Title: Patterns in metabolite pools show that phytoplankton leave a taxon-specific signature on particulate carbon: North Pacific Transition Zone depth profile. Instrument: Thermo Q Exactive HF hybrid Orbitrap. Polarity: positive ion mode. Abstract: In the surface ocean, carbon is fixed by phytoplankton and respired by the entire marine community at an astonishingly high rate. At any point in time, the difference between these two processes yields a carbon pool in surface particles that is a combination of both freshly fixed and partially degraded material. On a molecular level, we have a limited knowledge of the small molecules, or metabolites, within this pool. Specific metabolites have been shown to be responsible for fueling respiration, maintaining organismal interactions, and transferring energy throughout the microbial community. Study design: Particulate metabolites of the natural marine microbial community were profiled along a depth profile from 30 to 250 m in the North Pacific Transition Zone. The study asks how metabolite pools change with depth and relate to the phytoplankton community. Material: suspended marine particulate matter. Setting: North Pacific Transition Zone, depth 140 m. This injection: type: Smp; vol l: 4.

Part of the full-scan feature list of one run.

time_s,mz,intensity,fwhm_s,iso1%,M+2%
5,228.069,1.2e5,5,-,-
5,210.058,1.0e5,5,-,-
6,102.055,8.0e4,6,-,-
6,149.060,6.4e4,8,-,-
6,103.051,4.9e4,11,-,-
6,249.185,4.2e4,4,-,-
6,169.086,4.1e4,4,-,-
6,108.045,4.1e4,15,-,-
6,177.055,3.8e4,4,-,-
7,72.045,2.3e5,5,-,-
7,138.066,2.3e5,3,-,-
7,115.050,2.0e5,5,-,-
7,100.040,1.9e5,5,-,-
7,202.109,1.8e5,7,-,-
7,93.022,8.4e4,6,-,-
8,101.108,2.3e5,4,-,-
8,87.092,2.1e5,4,-,-
8,73.077,6.8e4,20,-,-
8,89.035,5.7e4,6,-,-
9,272.970,1.9e5,75,-,-
9,339.264,1.7e5,4,-,-
9,327.337,1.3e5,7,-,-
9,309.041,8.2e4,10,-,-
9,381.238,7.7e4,6,-,-
9,398.265,7.2e4,10,-,-
9,286.212,7.1e4,9,-,-
9,325.321,6.2e4,5,-,-
9,294.952,5.7e4,36,-,-
9,323.269,5.3e4,11,-,-
9,280.121,4.9e4,4,-,-
9,316.175,4.1e4,10,-,-
9,114.055,3.7e4,92,-,-
9,288.207,3.6e4,9,-,-
9,274.165,3.6e4,11,-,-
9,324.217,3.5e4,5,-,-
10,285.181,1.4e5,13,-,-
10,358.233,8.3e4,6,-,-
10,394.189,4.6e4,22,-,-
10,449.265,4.3e4,7,-,-
11,182.033,6.6e4,20,-,-
11,237.946,5.6e4,14,-,-
11,451.280,3.9e4,5,-,-
11,302.223,3.8e4,12,-,-
11,196.108,3.3e4,12,-,-
12,124.041,2.3e5,27,-,-
12,166.046,1.1e5,21,-,-
12,384.978,1.0e5,14,-,-
12,122.060,7.8e4,46,-,-
12,120.972,6.8e4,25,-,-
12,339.920,6.3e4,22,-,-
12,222.149,3.3e4,5,-,-
13,212.033,1.2e5,68,-,-
14,166.975,6.0e4,65,-,-
14,195.124,5.1e4,21,-,-
14,359.965,4.6e4,13,-,-
14,168.946,4.6e4,28,-,-
15,256.059,1.0e5,67,-,-
15,357.967,9.4e4,17,-,-
15,144.927,5.0e4,17,-,-
15,386.976,4.6e4,10,-,-
16,398.994,2.2e5,18,-,-
16,400.992,1.0e5,18,-,-
16,242.223,8.6e4,35,-,-
16,239.944,4.4e4,14,-,-
16,152.071,4.0e4,79,-,-
17,108.081,1.4e5,44,-,-
17,60.081,8.1e4,51,-,-
17,252.025,3.3e4,20,-,-
17,283.165,3.3e4,18,-,-
17,274.274,3.3e4,19,-,-
18,122.547,4.9e4,90,-,-
18,221.128,4.7e4,98,-,-
19,235.081,1.3e5,132,-,-
19,106.065,5.6e4,26,-,-
19,152.948,5.3e4,57,-,-
19,192.138,3.4e4,50,-,-
20,356.279,7.4e4,98,-,-
20,259.255,3.4e4,26,-,-
20,156.138,3.4e4,38,-,-
21,335.978,3.6e4,54,-,-
21,177.055,3.3e4,10,-,-
22,136.076,7.1e4,39,-,-
22,340.029,5.7e4,77,-,-
22,117.102,4.5e4,38,-,-
22,149.117,4.0e4,65,-,-
22,142.052,3.9e4,55,-,-
22,362.067,3.2e4,35,-,-
23,105.043,2.1e5,65,-,-
23,163.033,5.9e4,47,-,-
24,313.996,1.1e5,91,-,-
24,130.065,9.3e4,38,-,-
25,357.098,2.0e5,44,-,-
25,208.108,3.9e4,32,-,-
26,353.352,3.5e4,65,-,-
26,110.080,3.4e4,17,-,-
28,236.073,1.0e5,124,-,-
28,115.557,4.6e4,67,-,-
29,195.124,5.0e4,19,-,-
29,136.112,3.5e4,41,-,-
30,536.165,3.6e4,65,-,-
